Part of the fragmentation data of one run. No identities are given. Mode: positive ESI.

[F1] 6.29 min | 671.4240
≤ 8 %: [123.0431, 195.0999, 197.0786, 255.1196]
8–33 %: [181.0837, 209.0785, 361.2147, 408.2439, 443.2054, 449.2692, 450.2673]
> 33 %: [360.2150, 407.2397, 671.4241]

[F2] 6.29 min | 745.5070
8–33 %: [123.0428, 137.0566, 184.0736, 195.1003, 197.0777, 221.1133, 223.0961, 235.1295, 237.1101, 253.1042, 255.1225, 306.2784, 329.1552]
> 33 %: [745.5079]

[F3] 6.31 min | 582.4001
8–33 %: [169.0500, 179.0333, 202.1214, 204.1387, 231.1199, 248.1279, 294.1346, 304.1186, 323.1379]
> 33 %: [230.1178, 232.1329, 276.1234, 302.1042, 322.1277]

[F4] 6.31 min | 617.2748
≤ 8 %: [123.0406, 272.2079, 281.1888, 300.2036, 302.0751, 329.1585, 613.4329]
8–33 %: [271.2052, 284.0638, 299.2010, 301.0719, 614.4304, 615.4370]
> 33 %: [283.0602]

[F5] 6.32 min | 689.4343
≤ 8 %: [123.0409, 137.0563, 181.0829, 197.0783, 253.1039, 255.1184, 329.1572, 517.3218, 607.4288, 630.4142, 633.3646, 687.4721]
8–33 %: [629.4166]
> 33 %: [689.4350]

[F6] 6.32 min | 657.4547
8–33 %: [123.0414, 137.0554, 195.0981, 209.0791, 237.1102, 255.1201, 323.1478, 341.1537, 353.1582, 356.1918]
> 33 %: [323.1987, 355.1880, 655.3966, 657.4514]

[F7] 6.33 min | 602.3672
≤ 8 %: [123.0425, 181.0834, 209.0793, 255.1198, 279.1582, 329.1572, 353.1708, 409.2674, 521.3956, 547.3087, 548.3196]
8–33 %: [543.3764, 546.3058]
> 33 %: [602.3673]

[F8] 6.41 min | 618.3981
≤ 8 %: [123.0420, 181.0839, 195.0976, 197.0798, 209.0802, 255.1239, 329.1601, 540.0051, 560.3213, 563.3452, 615.4650]
8–33 %: [562.3367, 616.3824]
> 33 %: [618.3985]

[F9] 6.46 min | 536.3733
≤ 8 %: [137.0959, 162.0907, 173.1319, 180.0678, 181.0829, 195.0994, 200.1413, 295.1525]
8–33 %: [124.0753, 190.1584, 219.1570, 518.3588, 519.3660]
> 33 %: [218.1538]

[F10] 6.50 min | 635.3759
8–33 %: [123.0404, 205.0855, 209.0803, 223.0967, 233.0802, 252.0955, 575.3539, 576.3586, 632.4089, 633.4181, 633.4521]
> 33 %: [251.0913, 269.1022, 635.3764]

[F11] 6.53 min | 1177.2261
8–33 %: [270.1476, 282.1805, 455.2685, 668.3763, 753.4348, 924.5151, 1123.6552]
> 33 %: [355.1982, 454.2664, 667.3757, 752.4308, 837.4813, 838.4877, 1122.6515]

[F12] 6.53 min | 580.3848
8–33 %: [137.0583, 181.0815, 197.0789, 223.0923, 293.1402, 295.1522, 302.1744, 309.1685, 362.2326, 404.2415, 577.3572]
> 33 %: [123.0416, 209.0795, 580.3840]

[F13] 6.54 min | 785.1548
≤ 8 %: [137.0579, 185.0746, 195.0998, 197.0782, 209.0785, 237.1098, 251.1216, 255.1199, 443.2258]
8–33 %: [123.0416, 181.0835, 270.1455, 355.1968]
> 33 %: [184.0733]

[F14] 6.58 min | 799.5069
≤ 8 %: [123.0414, 137.0583, 184.0720, 197.0782, 270.1439, 355.1981, 489.3017, 664.4052]
8–33 %: [279.1560, 408.2438, 488.2972, 663.4093]
> 33 %: [407.2398, 799.5074]

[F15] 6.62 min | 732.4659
≤ 8 %: [346.1637, 602.3297, 620.3377, 670.4282, 676.4029, 677.4048]
8–33 %: [730.4521]
> 33 %: [732.4659]

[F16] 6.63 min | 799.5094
8–33 %: [123.0411, 181.0841, 184.0739, 197.0780, 199.1069, 267.1215, 270.1453, 407.2414, 454.2662, 488.2993, 578.3522, 732.4649]
> 33 %: [355.1984, 799.5062]

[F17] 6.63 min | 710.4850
8–33 %: [304.1535, 312.1236, 331.1363, 358.1288, 377.1448, 394.1513, 404.2073]
> 33 %: [284.1292, 286.1437, 302.1390, 330.1342, 348.1447, 376.1396, 386.1979]

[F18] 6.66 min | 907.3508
≤ 8 %: [123.0423, 209.0764, 223.0945, 237.1098, 267.1203, 369.1864, 407.2376, 558.3707, 563.3598, 591.3880, 652.4130, 904.5442]
8–33 %: [651.4071]
> 33 %: [907.3501]

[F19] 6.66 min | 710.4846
8–33 %: [137.0567, 209.0798, 237.1103, 256.1328, 295.1501, 328.1195, 387.1967]
> 33 %: [123.0418, 284.1280, 330.1334, 358.2021, 374.1239, 386.1970, 460.2706]

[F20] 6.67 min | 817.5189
≤ 8 %: [123.0410, 137.0571, 195.0998, 197.0786, 235.1324, 255.1196, 267.1226, 270.1448, 329.1541, 558.3732, 560.3916, 814.5276, 815.5372]
> 33 %: [817.5234]

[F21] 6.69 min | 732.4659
≤ 8 %: [123.0412, 137.0559, 181.0846, 195.0995, 197.0779, 209.0794, 279.1591, 306.1687, 477.3186, 672.4528, 676.4056, 729.4951]
8–33 %: [730.4510]
> 33 %: [732.4657]

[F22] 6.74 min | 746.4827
≤ 8 %: [123.0413, 137.0573, 295.1523, 300.1591, 318.1720, 624.4226, 663.4974, 684.4490, 686.4809, 688.4020, 690.4206]
8–33 %: [685.4746]
> 33 %: [744.4670, 746.4827]

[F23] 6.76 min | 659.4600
8–33 %: [246.1493, 274.1443, 307.0818, 317.1394, 353.2071, 465.3337, 486.2827, 533.2716, 546.3064, 600.4438]
> 33 %: [292.1536, 598.4089, 599.4324, 607.3466]

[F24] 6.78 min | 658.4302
≤ 8 %: [228.1388, 279.1567, 289.1427, 310.1648, 317.1382, 546.3029, 599.4134, 607.3442]
8–33 %: [246.1488, 274.1443, 292.1544, 486.2816, 598.4082]
> 33 %: [658.4294]

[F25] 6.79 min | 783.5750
8–33 %: [123.0420, 137.0571, 179.0663, 181.0826, 195.1017, 207.0993, 209.0791, 237.1092, 269.1351, 311.1472, 329.1585, 393.3017, 413.2650]
> 33 %: [184.0733]

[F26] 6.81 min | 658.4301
8–33 %: [123.0407, 137.0573, 179.0714, 193.0830, 195.0969, 197.0795, 209.0768, 228.1388, 237.1098, 274.1443, 292.1544, 546.3002, 598.4080]
> 33 %: [658.4283]

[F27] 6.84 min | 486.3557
≤ 8 %: [123.0787, 165.0524, 179.0697, 181.0829, 195.0965, 223.0928, 237.1105, 262.1050, 263.1113]
8–33 %: [123.0413, 209.0797, 375.2332]
> 33 %: [374.2318, 486.3568]

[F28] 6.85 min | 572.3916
8–33 %: [197.0789, 267.1209, 311.1490, 329.1585, 572.3964]
> 33 %: [123.0414, 137.0573, 181.0851, 195.0998, 209.0779, 211.0936, 237.1117, 255.1191, 313.1644]

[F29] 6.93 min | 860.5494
≤ 8 %: [804.4857, 805.4919, 858.5331]
> 33 %: [860.5496]

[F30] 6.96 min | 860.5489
≤ 8 %: [802.4713, 804.4839, 805.4923]
8–33 %: [858.5340]
> 33 %: [860.5490]

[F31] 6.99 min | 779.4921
≤ 8 %: [123.0403, 137.0573, 223.0943, 249.1116, 277.1084, 295.1173, 351.1816, 636.4869, 721.4145, 723.4294, 724.4323, 776.5184]
8–33 %: [777.4764]
> 33 %: [779.4921]

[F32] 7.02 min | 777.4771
≤ 8 %: [123.0427, 277.1078, 279.1565, 295.1204, 334.1624, 649.3560, 714.4925, 715.4977, 721.4130, 722.4161, 723.4338]
8–33 %: [774.5143, 775.5169]
> 33 %: [777.4767]

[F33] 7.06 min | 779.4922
≤ 8 %: [123.0413, 209.0794, 237.1099, 249.1128, 255.1185, 269.1364, 277.1045, 295.1180, 387.2004, 723.4315, 724.4279, 776.5219]
8–33 %: [777.4781]
> 33 %: [779.4920]

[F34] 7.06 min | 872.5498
≤ 8 %: [123.0412, 137.0588, 209.0789, 297.1339, 372.1845, 390.1940, 605.4012, 812.5351, 813.5519, 814.5609, 816.4846, 818.4984, 819.4986]
> 33 %: [872.5503]

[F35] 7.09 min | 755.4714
≤ 8 %: [123.0413, 184.0726, 193.0823, 195.0968, 209.0808, 223.0931, 237.1088, 251.1268, 253.1053, 255.1239, 267.1208, 699.4076, 753.4506]
> 33 %: [755.4710]

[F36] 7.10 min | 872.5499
≤ 8 %: [123.0423, 255.1223, 326.1714, 339.1951, 344.1835, 354.1695, 372.1783, 390.1909, 605.4022, 752.5114, 813.5553, 814.5593]
8–33 %: [812.5293]
> 33 %: [872.5499]

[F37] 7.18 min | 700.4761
≤ 8 %: [123.0409, 209.0785, 256.1327, 274.1453, 302.1392, 321.1510, 416.2038, 529.3322, 641.4594]
8–33 %: [320.1498, 528.3293, 588.3505, 640.4573]
> 33 %: [700.4761]

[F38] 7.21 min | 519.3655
≤ 8 %: [123.0419, 137.0586, 181.0840, 193.0808, 195.0994, 197.0789, 209.0779, 255.1196, 295.1130, 408.2426, 517.4574]
8–33 %: [407.2404, 517.3724]
> 33 %: [519.3657]

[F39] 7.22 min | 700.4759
≤ 8 %: [181.0813, 195.0988, 197.0760, 237.1099, 341.1568]
8–33 %: [123.0412, 137.0569, 209.0780, 255.1210, 320.1492, 385.1825, 588.3521, 640.4577]
> 33 %: [700.4750]

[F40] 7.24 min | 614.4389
≤ 8 %: [123.0423, 137.0576, 181.0836, 195.0996, 209.0795, 253.1045, 255.1223, 267.1225, 329.1575, 341.1588, 390.1932]
8–33 %: [503.3182]
> 33 %: [502.3144, 614.4405]

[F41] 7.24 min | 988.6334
≤ 8 %: [123.0396, 197.0757, 251.1256, 253.1052, 255.1204, 385.1838, 395.2019, 399.2030, 614.4349, 932.5709, 933.5745, 985.6296, 986.6206]
> 33 %: [988.6337]

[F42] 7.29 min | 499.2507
> 33 %: [123.0413, 137.0561, 179.0674, 181.0825, 193.0841, 195.0995, 209.0792, 223.0941, 235.1312, 237.1111, 255.1203, 267.1215, 295.1484, 309.1687]

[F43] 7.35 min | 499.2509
8–33 %: [179.1036, 193.0835]
> 33 %: [123.0409, 137.0566, 177.0876, 181.0837, 195.1003, 197.0778, 209.0795, 237.1068, 251.1257, 253.1050, 255.1188, 499.2537]

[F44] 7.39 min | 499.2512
> 33 %: [123.0417, 163.0717, 179.0680, 181.0839, 193.0833, 195.0980, 209.0784, 223.0928, 235.1317, 237.1106, 251.1224, 255.1215, 267.1190, 295.1509]

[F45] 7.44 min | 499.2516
8–33 %: [195.0967, 293.1708, 309.1688, 497.2706, 499.2529]
> 33 %: [123.0412, 137.0558, 181.0831, 183.0617, 209.0769, 223.0932, 237.1102, 255.1199, 497.4174]

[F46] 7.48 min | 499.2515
8–33 %: [223.0940, 235.1300, 251.1259, 499.2454]
> 33 %: [123.0402, 137.0589, 181.0823, 195.1001, 197.0794, 209.0769, 237.1101, 255.1219, 295.1499, 497.4180]

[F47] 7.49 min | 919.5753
≤ 8 %: [123.0426, 137.0568, 181.0822, 195.0987, 266.1499, 279.1555, 789.4422, 856.5848, 863.5159, 864.5163, 915.5945, 916.6093, 917.6146]
> 33 %: [919.5751]

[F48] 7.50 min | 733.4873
≤ 8 %: [123.0415, 207.1011, 233.0792, 280.0884, 329.1613, 562.3470, 674.4700, 731.5280]
8–33 %: [279.0854, 297.0998, 561.3405, 673.4628, 730.5222]
> 33 %: [733.4868]

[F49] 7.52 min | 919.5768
≤ 8 %: [123.0418, 137.0548, 181.0835, 195.1002, 197.0772, 255.1233, 279.1573, 321.1322, 863.4993, 864.5208, 915.6052, 917.6194]
8–33 %: [916.6141]
> 33 %: [919.5760]

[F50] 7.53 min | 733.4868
≤ 8 %: [123.0419, 137.0561, 207.1003, 233.0799, 239.0931, 255.1210, 329.1548, 674.4672]
8–33 %: [279.0868, 297.0969, 673.4652, 730.5252, 731.5291]
> 33 %: [733.4858]

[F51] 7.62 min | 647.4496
≤ 8 %: [123.0396, 137.0575, 181.0827, 195.1000, 197.0792, 209.0790, 255.1204, 536.3276, 537.3362, 644.4669, 645.4666]
8–33 %: [329.1566, 535.3236]
> 33 %: [647.4494]

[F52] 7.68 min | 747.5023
≤ 8 %: [187.0765, 205.0864, 223.0968, 270.1066, 575.3549, 684.5184]
8–33 %: [233.0814, 251.0916, 687.4818, 688.4863, 744.5407, 745.5414]
> 33 %: [269.1025, 747.5027]

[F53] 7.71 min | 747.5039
≤ 8 %: [233.0810, 329.1548, 385.1847, 632.4147]
8–33 %: [123.0411, 137.0574, 255.1218, 269.1029, 684.5172, 687.4822]
> 33 %: [251.0908, 744.5397, 745.5444, 747.5024]

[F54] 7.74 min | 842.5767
≤ 8 %: [123.0418, 137.0551, 195.1015, 300.1625, 318.1690, 328.1549, 347.1680, 364.1766, 670.4293, 730.4508, 783.5576]
8–33 %: [346.1670, 782.5536]
> 33 %: [842.5760]

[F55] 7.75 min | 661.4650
≤ 8 %: [123.0406, 137.0582, 197.0811, 255.1202, 329.1606, 437.2201, 489.3194, 550.3445, 601.4391]
8–33 %: [225.0765, 549.3410, 658.5025, 659.5072]
> 33 %: [661.4652]

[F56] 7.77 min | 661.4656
≤ 8 %: [179.0706, 207.0649, 226.0792, 377.1920, 490.3256, 550.3453, 602.4490, 659.5078]
8–33 %: [225.0755, 489.3167, 549.3400, 601.4445, 658.5033]
> 33 %: [661.4653]

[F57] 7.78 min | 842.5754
≤ 8 %: [123.0408, 137.0568, 195.1008, 209.0804, 237.1108, 255.1189, 443.2248, 761.6016, 784.5809]
8–33 %: [267.1192, 346.1663, 782.5540, 783.5793]
> 33 %: [842.5751]

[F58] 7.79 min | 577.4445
≤ 8 %: [179.0685, 193.0845, 195.1002, 197.1132, 237.1102, 237.1464, 251.1250, 307.1515]
8–33 %: [123.0421, 137.0582, 181.0832, 197.0803]
> 33 %: [575.4136, 577.4429]

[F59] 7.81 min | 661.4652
≤ 8 %: [123.0415, 179.0683, 226.0780, 377.1950, 546.3757, 602.4464]
8–33 %: [207.0636, 489.3190, 549.3391, 601.4435, 658.5019, 659.5054]
> 33 %: [225.0755, 661.4652]

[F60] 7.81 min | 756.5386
≤ 8 %: [123.0410, 256.1351, 267.1180, 274.1436, 302.1406, 321.1522, 472.2670, 584.3900, 585.3982, 644.4119, 697.5242]
8–33 %: [320.1495, 696.5153]
> 33 %: [756.5376]

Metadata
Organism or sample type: Ochroconis constricta
Mass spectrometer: impact HD
Preparation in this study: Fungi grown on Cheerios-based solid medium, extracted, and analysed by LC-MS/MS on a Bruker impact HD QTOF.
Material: fungal culture extract
Medium: Cheerios-based medium
Study: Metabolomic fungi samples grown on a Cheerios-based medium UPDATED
